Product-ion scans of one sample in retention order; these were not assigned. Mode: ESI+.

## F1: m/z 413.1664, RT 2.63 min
218.077|100
219.082|17
172.806|12
319.005|11
164.026|10
266.041|10
339.208|9
272.054|9
205.197|9
313.994|9
152.070|8
165.025|8
194.943|8
299.105|8

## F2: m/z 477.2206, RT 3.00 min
250.103|100
251.106|24
218.079|13
283.113|11
136.005|8
253.104|7
255.075|7
270.159|7
154.017|7
172.021|7
258.097|7
252.911|6
250.014|6
193.033|6

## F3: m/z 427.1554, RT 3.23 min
225.072|100
224.996|12
306.083|11
104.982|11
153.066|11
165.012|10
85.034|10
111.078|10
160.078|10
289.080|10
177.034|10
382.152|9
189.977|9
328.238|9

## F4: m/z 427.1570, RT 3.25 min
225.072|100
202.951|19
246.134|10
98.984|10
162.076|10
256.023|10
113.078|9
248.006|9
315.030|9
137.076|8
175.124|8
190.166|8
223.137|8
257.953|8

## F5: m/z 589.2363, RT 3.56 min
322.125|100
290.100|70
232.093|31
323.128|17
200.068|15
178.089|10
291.104|7
233.101|7
257.120|6
321.139|6
424.679|6
179.090|6
307.055|6
369.077|6

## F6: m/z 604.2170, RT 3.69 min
337.104|100
290.101|54
178.087|14
338.107|13
526.837|12
324.128|11
336.979|11
200.067|10
334.103|10
341.913|10
291.103|10
478.547|10
573.247|10
322.134|9

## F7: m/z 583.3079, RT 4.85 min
583.307|100
205.123|13
337.022|13
306.132|13
139.015|12
132.106|12
345.136|12
273.176|12
515.233|12
540.326|12
324.149|12
337.102|12
270.175|11
150.134|11

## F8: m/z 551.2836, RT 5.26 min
551.281|100
276.201|9
236.159|7
347.122|5
97.026|5
197.064|5
476.344|5
536.355|5
93.068|5
317.174|5
229.193|5
259.097|5
397.192|4
115.133|4

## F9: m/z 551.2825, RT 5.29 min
551.283|100
549.272|17
536.363|17
317.166|15
201.097|15
224.990|13
149.060|13
404.203|13
181.095|13
224.877|12
306.148|12
370.831|12
259.128|11
355.112|11

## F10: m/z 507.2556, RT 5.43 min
507.254|100
149.057|19
329.072|19
277.153|17
355.086|15
279.136|14
152.060|13
375.193|13
392.240|13
167.044|12
219.093|12
178.970|12
174.063|12
217.161|12

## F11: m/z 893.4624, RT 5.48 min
893.463|100
837.420|32
835.416|30
776.420|24
875.445|21
455.179|19
876.462|18
513.220|16
836.431|16
682.399|15
800.443|14
437.168|13
778.412|12
681.356|11

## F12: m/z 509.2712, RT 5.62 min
509.269|100
297.026|11
318.976|11
338.904|10
115.084|10
179.100|10
138.904|9
187.219|9
359.022|9
507.255|9
337.099|9
185.039|9
141.101|9
143.068|9

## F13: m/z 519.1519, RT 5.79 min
271.070|100
273.067|23
272.071|13
274.070|6
289.083|4
145.041|4
161.091|3
242.248|3
143.000|3
271.942|2
103.033|2
303.882|2
109.060|2
235.852|2

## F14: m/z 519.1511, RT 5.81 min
271.069|100
273.065|47
272.071|22
274.069|6
147.037|5
222.845|5
96.922|5
169.046|5
181.074|5
287.108|5
382.218|5
307.034|5
209.022|5
231.970|5

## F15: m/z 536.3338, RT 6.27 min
536.335|100
217.041|16
518.318|15
365.108|12
360.224|12
266.814|12
334.142|11
147.112|11
199.101|11
109.099|11
145.034|11
268.176|10
330.182|10
162.033|10

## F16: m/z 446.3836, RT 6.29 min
446.383|100
284.123|19
399.005|19
118.091|19
182.020|19
118.048|18
270.823|18
295.790|18
330.182|18
384.238|18
100.108|17
283.939|17
271.202|16
121.074|16

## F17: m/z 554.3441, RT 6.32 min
554.345|100
382.233|99
450.297|32
383.241|24
451.301|13
536.339|11
384.244|8
195.098|8
250.179|8
371.214|7
538.337|6
439.396|6
537.337|6
333.104|6

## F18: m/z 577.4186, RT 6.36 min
286.179|100
496.340|76
464.316|62
497.345|37
268.169|34
287.178|30
514.350|30
197.093|29
482.320|25
269.156|23
465.320|21
515.348|21
466.326|12
195.145|11

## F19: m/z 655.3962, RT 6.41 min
655.396|100
502.294|26
301.169|15
141.057|15
329.132|14
399.061|14
506.205|14
200.996|14
595.505|14
193.108|14
267.122|14
360.263|13
501.298|13
322.059|13

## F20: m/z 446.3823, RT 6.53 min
446.383|100
236.148|14
183.067|10
191.071|10
117.078|9
385.160|9
99.002|9
110.096|9
243.919|9
119.041|9
219.152|9
305.173|9
162.120|8
326.853|8

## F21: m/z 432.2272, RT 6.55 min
432.228|100
147.109|15
343.167|13
275.801|13
271.147|12
159.119|12
409.170|12
149.096|11
185.134|11
137.099|11
95.048|11
144.059|11
158.020|11
158.107|11

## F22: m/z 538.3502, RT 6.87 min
520.340|100
538.350|85
382.235|54
521.339|37
201.992|22
522.350|18
203.991|17
520.446|8
355.967|8
383.237|8
95.083|8
515.383|7
446.085|7
519.824|7

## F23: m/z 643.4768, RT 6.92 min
643.474|100
641.418|41
640.402|39
337.110|25
347.210|20
623.391|20
622.386|20
350.921|17
371.233|16
415.094|16
538.526|16
193.080|15
305.117|15
179.002|14

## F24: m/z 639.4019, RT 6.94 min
639.400|100
621.386|23
485.299|15
622.387|11
355.226|10
470.283|9
548.348|7
547.331|7
79.051|7
467.288|7
486.312|6
468.300|6
237.094|6
243.134|6

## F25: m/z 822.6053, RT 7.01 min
466.363|100
467.367|54
240.195|26
340.222|23
339.262|20
100.111|17
468.371|13
140.906|10
470.979|9
254.056|9
275.208|9
240.227|8
449.846|8
147.115|8

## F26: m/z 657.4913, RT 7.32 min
657.492|100
481.429|11
357.233|5
197.036|4
482.419|4
534.531|4
272.081|4
291.224|4
648.253|4
297.181|4
553.241|4
402.256|3
417.200|3
533.364|3

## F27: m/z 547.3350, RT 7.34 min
269.035|100
111.041|55
251.025|36
194.997|31
252.027|12
312.749|10
208.075|9
287.892|9
337.100|9
118.985|9
159.117|9
137.109|8
356.049|8
230.215|8

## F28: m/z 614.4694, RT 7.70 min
614.467|100
611.277|21
612.282|21
561.243|16
562.234|14
612.392|13
551.266|13
437.400|13
610.269|12
80.948|11
579.229|11
258.825|11
213.126|11
477.334|10

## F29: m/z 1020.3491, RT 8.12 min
178.085|100
695.247|16
718.224|14
179.090|13
389.158|13
540.141|13
717.218|13
516.158|12
697.231|10
698.251|9
221.075|9
234.054|9
347.156|8
696.238|8

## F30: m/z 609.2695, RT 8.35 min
609.270|100
327.229|70
550.259|66
551.262|31
478.232|22
477.221|17
209.068|15
307.191|15
401.208|15
293.923|15
407.162|14
328.234|13
395.404|13
156.141|13

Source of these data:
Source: Porites
Mass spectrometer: maXis
Study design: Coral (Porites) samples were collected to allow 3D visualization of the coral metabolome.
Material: coral tissue
Study: 3D Coral Metabolomics
